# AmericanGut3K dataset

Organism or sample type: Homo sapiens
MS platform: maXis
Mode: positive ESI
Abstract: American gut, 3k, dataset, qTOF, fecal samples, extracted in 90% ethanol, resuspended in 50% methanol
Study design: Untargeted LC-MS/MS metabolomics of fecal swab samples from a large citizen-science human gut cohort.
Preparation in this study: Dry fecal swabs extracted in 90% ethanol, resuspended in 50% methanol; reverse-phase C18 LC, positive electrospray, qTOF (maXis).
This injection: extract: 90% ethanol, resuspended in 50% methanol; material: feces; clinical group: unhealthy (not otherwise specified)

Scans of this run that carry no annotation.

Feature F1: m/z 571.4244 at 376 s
89.059 3
133.085 4
227.200 100
228.203 15
553.395 14
554.399 4
571.425 8

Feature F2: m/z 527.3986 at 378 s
89.059 3
133.085 3
227.200 100
228.204 16
509.367 15
510.371 5
527.398 5

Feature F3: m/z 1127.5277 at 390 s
171.119 5
187.148 9
207.116 4
237.161 5
241.199 6
385.298 5
505.335 4
647.356 9
767.389 8
827.419 7
828.424 4
887.448 10
888.423 4
945.493 11
946.480 4
947.456 12
1005.514 5
1007.480 8
1008.502 6
1065.518 8
1067.524 13
1068.455 5
1068.524 7
1123.593 5
1124.539 8
1125.537 38
1125.656 5
1127.527 100

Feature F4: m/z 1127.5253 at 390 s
173.136 4
184.123 4
199.156 6
267.212 4
511.343 4
647.353 6
684.349 4
767.404 8
768.397 5
825.457 6
827.422 9
828.414 4
885.462 7
887.449 7
888.440 5
945.490 4
947.445 6
1006.497 5
1007.479 9
1008.497 4
1065.535 6
1067.508 9
1068.539 8
1123.531 4
1123.587 5
1124.532 6
1125.549 44
1127.532 100

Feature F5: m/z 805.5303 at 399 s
89.061 5
95.086 4
131.083 4
133.088 5
141.067 4
143.085 7
149.094 4
149.139 6
159.114 6
167.108 4
169.098 5
177.111 4
213.167 4
219.123 4
308.266 4
309.255 4
429.287 4
487.335 4
631.347 6
669.378 4
689.387 5
691.369 4
729.403 5
749.402 5
751.407 7
802.589 8
803.024 5
805.526 100

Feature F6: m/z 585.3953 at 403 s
89.057 3
109.100 5
133.085 7
175.146 4
177.112 8
188.103 3
206.816 3
227.200 20
228.209 6
248.208 3
255.232 8
265.164 3
285.250 5
291.224 3
345.280 5
402.275 4
403.273 3
461.283 3
462.289 5
522.320 7
523.321 5
525.341 4
555.797 3
555.881 3
582.336 36
583.260 3
583.342 13
585.398 100

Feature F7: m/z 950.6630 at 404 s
89.057 13
121.100 3
133.086 13
155.103 3
171.123 4
177.111 5
221.132 3
227.206 3
241.824 3
253.214 4
255.232 100
256.236 18
299.263 3
637.775 3
646.366 3
702.424 3
705.978 3
725.421 3
727.420 4
893.480 4
894.517 4
932.053 3
933.627 4
944.589 3
947.563 4
947.623 5
948.415 3
950.663 52

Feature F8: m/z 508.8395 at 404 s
89.058 7
91.078 3
117.089 4
131.070 3
133.084 6
146.090 3
165.080 5
166.091 4
175.113 3
177.114 9
211.204 4
227.199 88
228.204 10
255.232 100
256.236 22
257.241 5
265.172 3
336.685 3
377.212 3
387.250 6
409.285 4
428.275 3
447.278 4
465.351 3
500.314 5
506.328 5
506.369 3
507.294 19

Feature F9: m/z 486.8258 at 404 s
85.101 3
87.045 2
89.058 12
92.065 3
95.089 3
109.100 4
121.098 2
133.086 9
166.086 2
177.111 5
188.104 4
211.205 6
212.207 3
229.142 2
233.222 4
245.228 4
253.228 2
255.230 100
256.233 12
257.227 3
267.195 2
271.187 3
305.250 6
306.258 3
365.265 2
413.285 3
478.826 4
485.274 12

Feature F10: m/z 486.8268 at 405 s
80.055 2
81.075 3
89.058 11
125.084 2
133.085 11
135.105 3
151.149 4
155.097 3
169.084 3
177.105 6
188.083 3
208.966 3
211.203 7
221.138 4
233.225 4
255.231 100
256.236 17
259.081 2
289.168 2
291.274 3
359.241 3
377.211 3
413.247 7
421.236 4
475.838 4
478.313 4
479.325 3
485.274 15

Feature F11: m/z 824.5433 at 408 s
255.231 3
256.234 3
595.328 3
820.595 4
821.597 1
824.543 100

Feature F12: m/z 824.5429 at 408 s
255.233 4
256.236 3
595.330 3
596.333 1
820.584 2
824.544 100

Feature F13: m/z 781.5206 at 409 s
779.513 100
781.521 10

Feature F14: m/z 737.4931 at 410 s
735.487 100
737.493 10

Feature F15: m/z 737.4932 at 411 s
735.488 100
737.494 11

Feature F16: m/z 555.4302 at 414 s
89.059 3
133.084 3
255.232 100
256.235 18
257.238 2
537.400 13
538.403 5
555.428 6

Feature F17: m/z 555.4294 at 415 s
89.059 3
133.087 3
255.231 100
256.235 18
537.400 16
538.402 5
555.429 6

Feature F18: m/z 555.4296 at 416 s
89.060 2
133.085 2
255.232 100
256.235 15
257.238 2
537.400 13
538.405 4
555.429 6

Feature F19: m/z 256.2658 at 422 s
85.097 2
88.074 3
97.065 2
100.075 1
102.091 3
121.061 1
121.103 2
130.121 2
135.113 2
240.153 1
244.749 2
256.263 100

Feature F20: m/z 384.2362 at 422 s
89.058 37
95.083 40
100.074 67
109.097 28
113.093 46
132.102 28
189.162 34
191.087 25
211.122 37
263.231 43
266.220 31
266.250 28
283.222 28
288.115 37
330.957 37
351.345 55
365.301 30
368.300 36
381.687 42
382.226 30
382.278 100

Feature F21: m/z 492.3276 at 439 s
83.085 6
87.045 3
89.057 5
95.084 5
96.092 4
102.069 5
117.091 3
133.086 5
134.090 3
137.129 5
164.152 4
166.081 3
171.141 14
177.116 4
191.107 3
208.147 3
210.112 4
210.181 3
213.169 3
221.143 5
239.236 5
255.234 4
283.262 100
284.267 15
285.723 3
399.271 5
433.291 4
492.325 6

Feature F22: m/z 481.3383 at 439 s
81.064 3
85.059 2
87.044 3
89.059 8
90.061 2
121.946 3
124.082 5
133.058 3
133.086 31
135.101 2
141.165 3
155.099 3
163.150 2
177.113 12
178.113 2
210.116 3
221.137 7
222.141 3
227.200 3
243.155 3
245.241 2
283.205 2
283.264 100
284.266 30
285.272 7
286.331 2
309.184 2
479.333 21

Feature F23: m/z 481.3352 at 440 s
87.045 2
89.058 11
95.085 2
133.085 17
155.099 2
177.113 6
243.151 3
283.263 100
284.269 16
479.333 8

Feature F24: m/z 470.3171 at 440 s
81.071 6
86.023 5
89.045 5
89.059 8
91.064 4
95.087 8
133.088 5
133.103 5
135.087 6
137.125 5
139.150 7
166.093 5
187.003 4
189.165 4
199.126 5
239.241 6
241.145 4
254.161 7
283.262 100
284.267 26
293.288 5
327.298 5
333.193 4
351.207 10
357.268 7
376.659 6
467.314 8
470.312 12

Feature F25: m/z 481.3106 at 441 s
87.045 5
89.059 15
95.084 3
102.069 3
109.101 3
124.079 3
133.085 21
177.112 13
210.114 2
221.138 4
239.233 6
283.263 97
284.267 26
285.266 5
333.198 2
418.813 2
479.335 7
481.306 100

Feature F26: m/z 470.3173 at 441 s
89.055 3
96.092 4
99.116 3
102.067 3
109.101 4
111.115 3
113.129 3
117.090 3
122.065 4
133.084 6
147.044 3
151.078 4
166.088 4
177.112 7
188.103 3
210.121 4
237.144 4
283.263 100
284.267 37
285.149 3
287.278 3
289.250 4
298.167 3
349.322 3
353.243 4
393.320 3
422.246 3
453.319 3

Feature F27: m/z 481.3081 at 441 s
87.042 1
89.059 10
95.085 3
133.086 5
135.102 1
175.094 1
177.111 6
221.141 4
239.235 4
240.242 1
283.262 63
284.265 11
285.260 2
362.237 2
479.339 3
481.307 100

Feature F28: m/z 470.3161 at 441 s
81.068 7
89.061 3
127.073 3
133.082 7
135.118 4
144.066 5
166.059 4
171.082 4
185.125 4
188.071 8
210.116 7
215.178 4
239.236 7
244.192 4
261.194 3
283.261 100
284.265 29
309.185 5
351.201 8
377.227 7
417.248 3
441.286 4
445.245 3
467.247 5
467.291 5
468.401 4
468.778 4
470.310 12

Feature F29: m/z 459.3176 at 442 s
85.102 4
87.045 3
89.058 18
111.118 4
117.099 2
124.080 2
131.071 4
133.085 14
155.106 3
161.131 3
164.090 3
177.110 17
191.143 2
221.137 5
237.137 2
239.233 4
282.718 2
283.202 3
283.263 100
284.262 10
285.273 3
307.262 4
328.261 3
371.224 4
456.791 2
457.268 4
457.350 12

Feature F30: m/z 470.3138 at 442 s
81.071 7
89.060 4
125.129 4
131.050 4
133.089 11
137.136 4
147.107 4
160.124 4
175.097 4
199.125 5
200.127 4
210.136 5
239.241 11
240.236 4
283.262 100
284.236 6
284.267 17
302.828 4
313.121 6
322.323 4
345.824 4
351.200 4
351.232 6
377.224 5
384.110 4
421.236 5
467.382 5
470.313 20

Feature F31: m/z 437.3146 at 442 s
83.088 4
85.104 3
89.059 37
95.082 4
98.983 50
107.070 4
109.101 4
117.001 4
123.041 3
133.087 26
137.132 3
153.055 4
177.112 12
193.098 4
199.018 4
221.139 6
239.237 10
240.242 5
265.154 4
283.090 5
283.262 100
284.268 6
309.202 7
327.203 4
368.427 4
377.249 4
377.266 4
435.317 5

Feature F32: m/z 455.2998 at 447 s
98.985 8
121.082 10
133.098 9
147.116 9
161.130 10
169.100 6
171.135 5
201.115 10
211.178 7
219.159 12
225.183 9
229.207 9
240.243 7
267.172 13
283.264 10
293.244 8
301.279 13
333.247 8
335.152 6
339.249 8
396.229 11
411.264 8
452.195 5
453.309 10
455.297 100

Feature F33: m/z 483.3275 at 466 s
481.258 3
481.352 100
483.330 13

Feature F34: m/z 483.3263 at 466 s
87.043 9
89.064 2
109.099 3
111.079 3
219.177 3
237.106 2
268.174 2
284.286 3
285.181 2
321.246 2
331.181 2
351.205 5
361.005 3
361.314 3
465.283 2
480.341 2
481.264 4
481.349 100
483.327 19

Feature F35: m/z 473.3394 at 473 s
81.069 4
89.060 12
102.063 4
109.103 4
125.127 4
133.084 27
136.121 4
141.068 5
169.195 4
171.143 5
172.141 4
175.096 5
177.108 8
195.127 6
221.136 7
227.201 26
263.147 4
265.162 4
284.263 8
286.022 5
293.109 5
311.248 8
311.293 100
312.295 17
324.325 7
470.165 5
470.357 6
471.326 17

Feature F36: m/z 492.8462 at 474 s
87.044 4
89.059 23
124.082 6
133.085 23
159.808 2
161.013 2
175.096 4
177.114 9
190.118 2
199.168 2
214.157 5
221.135 3
223.152 3
233.172 2
241.092 2
242.265 2
283.170 3
297.277 5
311.295 100
312.298 19
434.328 2

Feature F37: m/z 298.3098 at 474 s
83.084 8
102.091 6
116.110 5
123.042 5
125.096 6
173.136 6
197.135 5
256.260 100
257.262 16
258.253 5
280.235 4
296.296 5
298.307 72

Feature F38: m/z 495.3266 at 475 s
87.042 3
89.059 24
95.086 2
102.067 2
133.085 17
155.098 2
175.094 3
177.114 10
199.126 4
221.139 5
309.189 2
311.295 100
312.297 19
313.302 5
353.216 3
495.323 80

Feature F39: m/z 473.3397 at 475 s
85.102 3
89.057 10
109.086 2
131.070 3
133.085 24
143.109 2
171.140 6
177.110 4
221.130 4
227.208 8
265.171 2
267.271 2
283.264 3
309.195 4
311.295 100
312.300 19
324.323 2
471.330 7

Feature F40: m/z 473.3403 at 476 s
80.058 4
87.042 5
89.058 23
95.084 3
99.114 2
107.085 4
115.111 4
117.086 3
127.150 3
133.084 22
156.075 3
164.102 2
171.133 3
172.131 2
227.202 6
249.258 3
267.268 4
269.288 2
311.251 9
311.294 100
312.301 15
313.302 3
325.322 2
377.211 3
412.269 3
435.339 2
470.352 4
471.334 5

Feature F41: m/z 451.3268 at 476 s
80.053 4
85.102 3
87.044 3
89.058 39
91.077 3
97.062 3
97.102 4
98.983 6
107.071 4
123.123 3
133.086 17
135.082 3
155.097 3
171.139 15
172.141 3
177.112 9
183.173 4
196.132 3
221.137 7
227.193 10
265.172 5
267.269 4
311.295 100
312.300 14
313.305 3
353.214 3
415.256 4
449.215 3

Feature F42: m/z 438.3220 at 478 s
80.974 33
81.071 24
89.056 33
98.985 100
109.098 44
127.148 23
129.026 36
133.082 50
134.087 30
173.998 16
176.132 22
177.163 16
188.098 27
211.919 20
215.186 27
268.196 19
311.299 47
320.166 21
379.231 30
401.253 19
410.159 30
421.382 19

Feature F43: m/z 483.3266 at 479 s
85.103 6
116.114 4
151.151 5
175.134 7
209.814 5
221.147 6
231.191 6
251.197 4
307.134 4
311.272 7
311.296 6
312.297 5
376.209 4
431.764 10
462.372 3
464.421 7
465.280 5
469.275 5
483.329 100

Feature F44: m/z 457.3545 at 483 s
81.072 7
109.100 3
123.119 6
158.974 7
163.136 4
179.082 4
267.270 5
268.270 4
281.134 6
284.261 5
309.274 3
311.256 5
311.294 100
312.296 17
329.309 7
377.362 7
387.727 5
425.335 3
454.318 6
454.363 7
455.266 4
455.338 9
455.387 8
457.355 64

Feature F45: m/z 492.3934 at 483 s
81.066 7
88.885 7
111.118 5
133.086 6
163.095 6
165.104 4
177.110 4
209.104 9
227.196 6
283.262 11
284.267 6
298.278 7
311.295 100
312.051 11
312.297 20
313.300 5
333.270 6
356.326 5
359.153 4
415.336 8
426.371 6
445.390 4
453.327 4
457.359 4
458.381 9
466.242 21
469.930 5
475.347 12

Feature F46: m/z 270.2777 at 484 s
83.086 8
97.100 7
218.205 4
229.214 8
233.231 8
270.281 100

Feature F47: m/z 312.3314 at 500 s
83.088 62
86.055 62
95.086 69
97.135 90
109.099 62
121.099 67
131.089 74
189.161 100
214.100 67
238.100 62
267.032 74

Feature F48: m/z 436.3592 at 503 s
98.983 100
116.996 7
135.119 3
236.995 3
249.005 3
267.180 3
271.245 2
393.300 5
434.308 3

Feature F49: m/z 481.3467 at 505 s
85.099 11
87.040 18
89.059 6
117.072 9
125.057 18
125.134 6
152.078 7
153.050 4
203.128 4
251.203 14
271.207 7
283.257 8
284.260 6
289.154 4
313.278 5
343.789 8
419.352 5
435.257 7
443.429 5
481.351 100

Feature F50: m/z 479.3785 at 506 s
81.069 58
85.064 40
87.043 77
89.061 40
98.978 69
109.940 65
123.116 40
153.055 60
171.135 54
227.200 98
233.146 46
237.147 54
265.146 42
279.187 58
311.291 94
312.319 54
313.300 44
317.316 52
321.247 44
326.306 46
326.332 48
400.730 50
419.353 54
425.270 42
435.351 46
476.378 46
477.281 62
479.377 100

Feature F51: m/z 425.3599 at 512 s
81.057 5
107.095 6
111.117 5
147.118 4
163.114 4
165.092 4
177.162 3
191.114 3
197.128 3
241.193 3
273.191 3
275.274 3
289.161 4
299.187 3
315.233 2
326.292 4
329.245 4
388.199 3
389.279 5
423.343 7
423.375 6
425.358 100
